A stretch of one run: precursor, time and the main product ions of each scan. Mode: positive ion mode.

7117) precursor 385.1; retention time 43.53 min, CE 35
367.0 1.00 | 295.0 0.74 | 325.0 0.42 | 277.0 0.37 | 349.1 0.30 | 206.1 0.18 | 259.1 0.08 | 337.0 0.07
307.1 0.05 | 265.0 0.04 | 331.3 0.02 | 281.0 0.02 | 330.7 0.02 | 343.8 0.02 | 301.0 0.01 | 341.5 0.01
209.0 0.01 | 235.2 0.01

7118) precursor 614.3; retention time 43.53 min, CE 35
595.9 1.00 | 573.0 0.81 | 568.7 0.74 | 539.8 0.59 | 597.2 0.48 | 438.1 0.45 | 514.1 0.44 | 549.7 0.43
305.6 0.43 | 467.3 0.37 | 407.4 0.36 | 600.2 0.33 | 414.1 0.31 | 211.2 0.31 | 446.4 0.29 | 421.2 0.28
474.1 0.24 | 417.4 0.23

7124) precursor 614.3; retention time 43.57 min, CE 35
357.3 1.00 | 502.8 0.71 | 307.4 0.60 | 554.4 0.57 | 597.4 0.57 | 416.9 0.54 | 435.3 0.52 | 543.0 0.46
267.1 0.35 | 421.0 0.35 | 577.9 0.29 | 476.1 0.27 | 456.3 0.26 | 365.4 0.26 | 452.5 0.24 | 389.4 0.24
333.4 0.23 | 398.4 0.19

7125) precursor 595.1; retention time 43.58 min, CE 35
287.1 1.00

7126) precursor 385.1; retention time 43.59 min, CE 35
367.0 1.00 | 294.9 0.65 | 324.9 0.54 | 276.9 0.48 | 349.0 0.39 | 206.1 0.16 | 258.9 0.15 | 265.0 0.08
307.2 0.08 | 337.0 0.07 | 367.8 0.05 | 330.9 0.04 | 223.1 0.04 | 339.9 0.03 | 205.4 0.02 | 306.5 0.02
327.3 0.02 | 319.0 0.02

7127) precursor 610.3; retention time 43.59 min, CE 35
592.1 1.00 | 412.9 0.78 | 593.0 0.73 | 575.3 0.63 | 481.2 0.43 | 355.2 0.38 | 528.6 0.32 | 568.0 0.27
569.1 0.26 | 571.9 0.25 | 251.0 0.14 | 594.6 0.14 | 565.3 0.13 | 573.8 0.10 | 354.1 0.10 | 366.2 0.08
430.4 0.07 | 563.1 0.07

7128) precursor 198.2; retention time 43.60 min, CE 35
82.9 1.00 | 97.0 1.00 | 180.1 0.72 | 106.9 0.67 | 80.9 0.61 | 121.0 0.59 | 111.0 0.52 | 95.0 0.52
68.9 0.46 | 92.9 0.43 | 100.0 0.38 | 113.9 0.36 | 128.0 0.23 | 86.0 0.23 | 71.9 0.22 | 125.0 0.22
79.0 0.20 | 124.1 0.20

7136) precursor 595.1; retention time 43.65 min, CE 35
287.1 1.00

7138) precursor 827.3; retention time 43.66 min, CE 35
809.3 1.00 | 808.5 0.53 | 664.2 0.25 | 760.1 0.24 | 665.1 0.22 | 484.5 0.21 | 647.1 0.19 | 565.3 0.18
697.0 0.16 | 776.7 0.13 | 799.9 0.12 | 737.4 0.10 | 746.6 0.10 | 694.9 0.09 | 662.4 0.08 | 718.9 0.08
645.3 0.07 | 795.4 0.07

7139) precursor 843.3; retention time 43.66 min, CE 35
807.1 1.00 | 680.9 0.54 | 825.2 0.50 | 319.2 0.27 | 644.9 0.26 | 475.2 0.23 | 301.0 0.14 | 811.4 0.13
507.2 0.13 | 793.2 0.12 | 824.4 0.08 | 663.1 0.07 | 645.5 0.07 | 743.3 0.06 | 529.3 0.05 | 337.2 0.05
482.3 0.05 | 826.0 0.05

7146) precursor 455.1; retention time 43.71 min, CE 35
349.2 1.00 | 361.2 0.24 | 255.2 0.03 | 199.0 0.03 | 437.2 0.02 | 215.1 0.01 | 445.5 0.01

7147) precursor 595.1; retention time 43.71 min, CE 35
287.1 1.00

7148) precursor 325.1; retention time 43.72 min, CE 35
268.2 1.00 | 269.2 0.18 | 288.8 0.13 | 270.9 0.04 | 212.1 0.03 | 307.2 0.02 | 306.5 0.02 | 163.1 0.01
259.0 0.01 | 144.9 0.01

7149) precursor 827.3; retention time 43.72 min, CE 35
809.0 1.00 | 665.3 0.15 | 597.2 0.13 | 767.0 0.12 | 783.2 0.12 | 776.8 0.10 | 818.6 0.10 | 791.5 0.09
795.5 0.09 | 514.1 0.08 | 790.5 0.07 | 711.7 0.05 | 363.3 0.05 | 663.9 0.04 | 684.2 0.04 | 342.1 0.03
729.7 0.03 | 650.0 0.03

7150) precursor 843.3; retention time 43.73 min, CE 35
807.0 1.00 | 825.1 0.58 | 507.1 0.53 | 681.2 0.45 | 319.2 0.33 | 645.1 0.31 | 301.1 0.21 | 680.2 0.19
793.2 0.15 | 811.2 0.14 | 631.1 0.12 | 345.1 0.12 | 686.2 0.12 | 685.5 0.08 | 810.3 0.07 | 337.1 0.07
663.2 0.06 | 653.3 0.06

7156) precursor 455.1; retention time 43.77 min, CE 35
349.2 1.00 | 361.2 0.23 | 255.1 0.05 | 199.1 0.04 | 437.2 0.02

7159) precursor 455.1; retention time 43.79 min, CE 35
350.2 1.00 | 349.2 0.45 | 362.2 0.24 | 361.1 0.08 | 438.1 0.04 | 256.1 0.03 | 199.0 0.03 | 254.9 0.02
427.5 0.02 | 365.7 0.01 | 344.8 0.01 | 358.2 0.01

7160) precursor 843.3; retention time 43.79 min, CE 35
681.2 1.00 | 806.6 0.65 | 645.1 0.58 | 680.4 0.58 | 507.3 0.57 | 644.2 0.55 | 825.3 0.49 | 807.3 0.42
301.1 0.41 | 810.4 0.41 | 319.4 0.40 | 824.6 0.38 | 337.3 0.30 | 686.2 0.25 | 653.2 0.21 | 811.2 0.20
345.2 0.18 | 685.1 0.18

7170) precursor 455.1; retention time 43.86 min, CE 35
349.2 1.00 | 361.1 0.23 | 255.1 0.04 | 199.1 0.01

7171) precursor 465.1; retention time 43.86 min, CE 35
303.1 1.00

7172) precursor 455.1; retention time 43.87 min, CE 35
350.2 1.00 | 349.2 0.44 | 362.1 0.26 | 361.2 0.09 | 255.2 0.04 | 438.3 0.04 | 256.2 0.03 | 199.3 0.03
396.2 0.01

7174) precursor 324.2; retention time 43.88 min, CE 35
268.1 1.00 | 212.1 0.04 | 306.0 0.01

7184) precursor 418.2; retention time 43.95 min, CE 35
400.2 1.00 | 382.3 0.24 | 356.2 0.06 | 364.3 0.05 | 253.2 0.05 | 354.2 0.05 | 235.1 0.03 | 372.1 0.03
336.1 0.02 | 217.1 0.01 | 148.0 0.01 | 244.2 0.01

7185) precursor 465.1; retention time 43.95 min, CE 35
303.1 1.00

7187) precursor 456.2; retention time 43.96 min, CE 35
350.2 1.00 | 349.2 0.34 | 362.2 0.17 | 361.1 0.05 | 256.2 0.03 | 255.2 0.03 | 199.1 0.02 | 200.1 0.02
374.4 0.01 | 438.4 0.01 | 437.4 0.01

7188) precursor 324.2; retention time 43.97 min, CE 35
268.1 1.00 | 212.1 0.03

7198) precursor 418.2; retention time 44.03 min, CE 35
400.2 1.00 | 382.2 0.23 | 253.1 0.06 | 356.3 0.05 | 354.1 0.05 | 364.2 0.04 | 235.1 0.04 | 372.1 0.02
148.0 0.02 | 217.1 0.01 | 336.2 0.01 | 338.2 0.01

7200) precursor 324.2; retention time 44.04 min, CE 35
268.1 1.00 | 212.1 0.03 | 306.1 0.02

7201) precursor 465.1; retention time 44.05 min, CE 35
303.1 1.00 | 317.2 0.01

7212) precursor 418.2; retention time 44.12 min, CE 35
400.2 1.00 | 382.2 0.22 | 354.2 0.05 | 356.3 0.05 | 364.1 0.04 | 253.1 0.04 | 235.1 0.04 | 372.2 0.03
217.1 0.02 | 336.2 0.02 | 338.3 0.01 | 148.0 0.01 | 355.3 0.01 | 271.0 0.01

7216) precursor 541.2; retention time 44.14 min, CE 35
347.1 1.00 | 470.3 0.09 | 511.3 0.08 | 245.1 0.06 | 379.1 0.06 | 348.1 0.06 | 510.2 0.04 | 203.0 0.04
259.0 0.03 | 523.3 0.02 | 497.2 0.02 | 452.0 0.02 | 275.0 0.02 | 329.2 0.02 | 522.7 0.02 | 331.1 0.02
471.4 0.02 | 500.6 0.01

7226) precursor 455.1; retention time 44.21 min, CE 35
349.2 1.00 | 361.2 0.22 | 255.1 0.03 | 199.1 0.02 | 436.4 0.02 | 437.4 0.01

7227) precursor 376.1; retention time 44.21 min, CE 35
224.0 1.00 | 254.1 0.13 | 212.0 0.13 | 358.1 0.06 | 213.2 0.01

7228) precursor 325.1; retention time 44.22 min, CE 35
268.2 1.00 | 269.2 0.22 | 288.8 0.10 | 212.1 0.03 | 271.1 0.02 | 307.1 0.02 | 162.8 0.02 | 258.9 0.01
253.1 0.01 | 144.7 0.01

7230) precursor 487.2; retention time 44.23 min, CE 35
335.2 1.00 | 355.2 0.29 | 275.1 0.13 | 336.2 0.06 | 356.1 0.04 | 325.2 0.03 | 317.1 0.03 | 468.9 0.02

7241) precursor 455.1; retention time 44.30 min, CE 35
349.1 1.00 | 361.2 0.24 | 255.1 0.05 | 199.0 0.02 | 436.4 0.02 | 215.1 0.01 | 437.3 0.01

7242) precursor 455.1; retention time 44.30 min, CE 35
350.2 1.00 | 349.2 0.33 | 362.2 0.19 | 361.3 0.07 | 199.0 0.02 | 255.2 0.02 | 256.2 0.02 | 430.8 0.01
437.6 0.01 | 438.5 0.01

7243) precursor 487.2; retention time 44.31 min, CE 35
335.2 1.00 | 355.3 0.27 | 275.1 0.11 | 325.1 0.09 | 336.2 0.05 | 317.0 0.03 | 356.3 0.03 | 185.1 0.03
469.1 0.03 | 457.5 0.01

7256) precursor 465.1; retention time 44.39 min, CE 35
303.1 1.00

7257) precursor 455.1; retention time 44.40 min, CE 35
349.2 1.00 | 361.2 0.30 | 255.1 0.03 | 436.6 0.03 | 199.1 0.02

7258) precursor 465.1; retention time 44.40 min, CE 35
304.1 1.00 | 303.2 0.50 | 448.3 0.01

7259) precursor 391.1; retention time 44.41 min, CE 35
229.1 1.00 | 148.9 0.73 | 355.0 0.28 | 373.2 0.26 | 278.9 0.21 | 167.0 0.15 | 271.1 0.11 | 228.3 0.10
372.4 0.10 | 241.2 0.07 | 260.5 0.06 | 337.3 0.06 | 267.2 0.05 | 327.0 0.04 | 253.2 0.04 | 344.4 0.04
295.2 0.04 | 375.2 0.04

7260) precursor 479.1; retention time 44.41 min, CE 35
303.0 1.00 | 331.1 0.01

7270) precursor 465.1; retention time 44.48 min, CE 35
303.1 1.00

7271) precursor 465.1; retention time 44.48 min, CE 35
304.1 1.00 | 303.1 0.45 | 448.2 0.01

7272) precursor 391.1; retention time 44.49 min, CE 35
229.1 1.00 | 148.9 0.53 | 355.1 0.21 | 373.1 0.19 | 279.0 0.18 | 228.4 0.12 | 166.9 0.11 | 253.1 0.09
295.2 0.08 | 241.1 0.07 | 271.1 0.06 | 337.2 0.06 | 260.3 0.05 | 345.0 0.03 | 372.1 0.03 | 327.2 0.02
356.1 0.02 | 301.1 0.02

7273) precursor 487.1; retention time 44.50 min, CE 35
335.1 1.00 | 325.0 0.76 | 355.3 0.18 | 185.0 0.15 | 275.2 0.10 | 317.2 0.04 | 469.1 0.02 | 487.3 0.01
244.9 0.01 | 459.1 0.01

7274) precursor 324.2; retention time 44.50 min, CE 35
268.1 1.00 | 212.1 0.03

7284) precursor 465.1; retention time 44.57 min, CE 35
303.1 1.00

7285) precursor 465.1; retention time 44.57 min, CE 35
304.1 1.00 | 303.1 0.44 | 448.1 0.01

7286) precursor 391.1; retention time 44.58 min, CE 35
229.1 1.00 | 148.9 0.32 | 355.1 0.16 | 373.3 0.13 | 167.0 0.09 | 228.2 0.09 | 241.1 0.08 | 253.1 0.07
278.9 0.07 | 271.1 0.05 | 295.2 0.05 | 260.6 0.04 | 372.5 0.04 | 337.2 0.04 | 319.3 0.02 | 381.8 0.01
313.1 0.01 | 327.1 0.01

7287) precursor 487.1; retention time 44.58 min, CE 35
335.2 1.00 | 325.1 0.89 | 185.0 0.31 | 355.2 0.21 | 275.1 0.08 | 469.1 0.05 | 317.2 0.04 | 361.7 0.02
295.4 0.02 | 342.3 0.02 | 450.1 0.02 | 383.2 0.02 | 306.8 0.01 | 336.1 0.01 | 221.1 0.01 | 443.2 0.01
409.4 0.01 | 381.3 0.01

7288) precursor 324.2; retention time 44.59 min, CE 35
268.1 1.00 | 212.0 0.03 | 306.0 0.02

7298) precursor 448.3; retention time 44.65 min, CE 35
412.7 1.00 | 319.2 0.34 | 429.9 0.29 | 250.9 0.26 | 366.9 0.20 | 430.5 0.20 | 301.8 0.16 | 402.9 0.15
240.9 0.14 | 286.0 0.12 | 162.2 0.11 | 401.7 0.10 | 349.3 0.09 | 389.7 0.09 | 384.9 0.09 | 314.2 0.09
215.3 0.08 | 367.5 0.08

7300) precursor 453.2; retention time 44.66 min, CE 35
435.3 1.00

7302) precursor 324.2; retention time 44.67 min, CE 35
268.1 1.00 | 212.1 0.03

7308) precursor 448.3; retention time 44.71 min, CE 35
319.2 1.00 | 413.0 0.90 | 250.8 0.41 | 302.0 0.31 | 429.5 0.28 | 373.4 0.27 | 369.0 0.25 | 367.2 0.24
430.2 0.21 | 412.2 0.19 | 388.3 0.15 | 161.7 0.14 | 309.2 0.13 | 136.9 0.12 | 349.3 0.11 | 403.0 0.11
271.1 0.11 | 269.1 0.10

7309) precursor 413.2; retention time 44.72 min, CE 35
233.1 1.00 | 251.0 0.86 | 395.3 0.86 | 301.2 0.76 | 404.2 0.55 | 187.0 0.19 | 339.7 0.19 | 413.1 0.17
353.3 0.15 | 355.2 0.13 | 188.7 0.11 | 322.7 0.10 | 351.1 0.09 | 382.1 0.09 | 331.8 0.09 | 135.0 0.09
191.0 0.09 | 133.1 0.08

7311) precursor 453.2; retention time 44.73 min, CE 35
435.3 1.00

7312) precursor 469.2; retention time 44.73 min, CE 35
451.2 1.00 | 411.8 0.09 | 307.2 0.09 | 431.2 0.07 | 388.2 0.05 | 317.2 0.04 | 455.1 0.03 | 306.5 0.03
425.1 0.03 | 423.2 0.02 | 296.3 0.02 | 259.6 0.02 | 427.8 0.02 | 375.2 0.02 | 251.3 0.02 | 339.3 0.02
337.5 0.02 | 287.3 0.02

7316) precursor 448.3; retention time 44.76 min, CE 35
319.1 1.00 | 430.2 0.26 | 413.1 0.22 | 439.1 0.18 | 412.5 0.15 | 367.1 0.11 | 373.3 0.11 | 433.2 0.08
302.0 0.07 | 286.4 0.06 | 172.9 0.06 | 139.0 0.06 | 233.2 0.06 | 313.3 0.06 | 161.9 0.05 | 255.1 0.05
359.6 0.04 | 349.6 0.04

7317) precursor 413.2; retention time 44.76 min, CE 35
395.3 1.00 | 250.9 0.50 | 301.2 0.37 | 403.6 0.17 | 233.0 0.14 | 394.6 0.13 | 215.1 0.10 | 404.6 0.09
355.2 0.07 | 338.9 0.07 | 206.0 0.06 | 310.1 0.06 | 340.2 0.06 | 396.4 0.06 | 322.9 0.05 | 188.7 0.05
369.0 0.05 | 133.2 0.04

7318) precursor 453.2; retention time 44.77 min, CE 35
435.2 1.00

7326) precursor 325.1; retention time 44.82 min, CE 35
268.2 1.00 | 269.2 0.20 | 288.8 0.15 | 212.1 0.04 | 271.1 0.03 | 307.1 0.03 | 258.9 0.02 | 162.9 0.02
144.8 0.02 | 253.0 0.02 | 316.2 0.02

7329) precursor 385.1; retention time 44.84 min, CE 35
367.0 1.00 | 294.9 0.69 | 325.1 0.51 | 277.0 0.45 | 349.0 0.38 | 259.0 0.14 | 206.1 0.11 | 337.1 0.07
264.9 0.06 | 353.2 0.05 | 307.1 0.03 | 327.3 0.03 | 331.0 0.02 | 344.0 0.02 | 375.6 0.02 | 309.0 0.02
368.0 0.02 | 301.3 0.01

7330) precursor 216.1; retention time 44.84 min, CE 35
198.1 1.00 | 125.9 0.34 | 188.0 0.01

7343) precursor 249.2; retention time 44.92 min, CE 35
172.9 1.00 | 114.9 0.30 | 231.1 0.24 | 116.9 0.12 | 175.0 0.11 | 100.8 0.09 | 203.2 0.07 | 189.0 0.06
221.0 0.03 | 190.9 0.02 | 208.0 0.02 | 133.0 0.02 | 229.0 0.02 | 219.0 0.02 | 160.9 0.02 | 185.1 0.01
159.0 0.01 | 193.0 0.01

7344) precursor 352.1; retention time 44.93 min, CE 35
248.2 1.00 | 334.2 0.77 | 206.1 0.18 | 316.1 0.18 | 335.3 0.12 | 298.2 0.11 | 218.1 0.04 | 345.8 0.02
307.3 0.02 | 306.2 0.02 | 230.0 0.02 | 188.0 0.01 | 272.0 0.01 | 342.7 0.01 | 290.1 0.01

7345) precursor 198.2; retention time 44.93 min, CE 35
96.8 1.00 | 82.8 0.96 | 80.9 0.54 | 106.8 0.53 | 94.9 0.52 | 68.9 0.52 | 121.0 0.44 | 92.9 0.39
180.0 0.38 | 110.9 0.37 | 114.1 0.30 | 128.0 0.29 | 100.0 0.28 | 86.0 0.24 | 125.0 0.21 | 108.9 0.17
78.8 0.15 | 142.0 0.14

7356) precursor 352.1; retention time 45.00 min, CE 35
248.1 1.00 | 334.2 0.74 | 316.1 0.21 | 206.0 0.12 | 298.2 0.09 | 335.2 0.07 | 218.1 0.06 | 333.5 0.03
230.3 0.03 | 272.2 0.03 | 261.9 0.02 | 289.0 0.02 | 270.1 0.02 | 188.0 0.01 | 290.1 0.01

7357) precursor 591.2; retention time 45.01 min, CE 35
396.2 1.00 | 561.3 0.82 | 397.3 0.22 | 531.4 0.16 | 367.2 0.06 | 529.4 0.04 | 395.3 0.03 | 559.8 0.03
530.7 0.03 | 409.2 0.02 | 573.1 0.02 | 381.3 0.02 | 425.2 0.02 | 450.6 0.01 | 429.3 0.01 | 555.1 0.01
562.5 0.01

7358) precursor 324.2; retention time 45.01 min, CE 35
268.1 1.00 | 212.0 0.04 | 305.9 0.02

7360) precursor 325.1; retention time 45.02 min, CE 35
268.2 1.00 | 269.2 0.19 | 288.8 0.12 | 212.2 0.03 | 307.1 0.03 | 271.0 0.02 | 162.9 0.02 | 258.9 0.02

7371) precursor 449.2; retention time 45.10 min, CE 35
287.1 1.00

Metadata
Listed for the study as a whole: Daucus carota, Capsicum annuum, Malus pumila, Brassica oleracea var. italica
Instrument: LTQ-FT (Thermo Fisher Scientific)
Sample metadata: tissue: flesh of fruit; isolate: KDRI2022_SE62_KP007; organism: Vitis sp.
Title: LC-MS analysis of 15 vegetables and fruits
Repository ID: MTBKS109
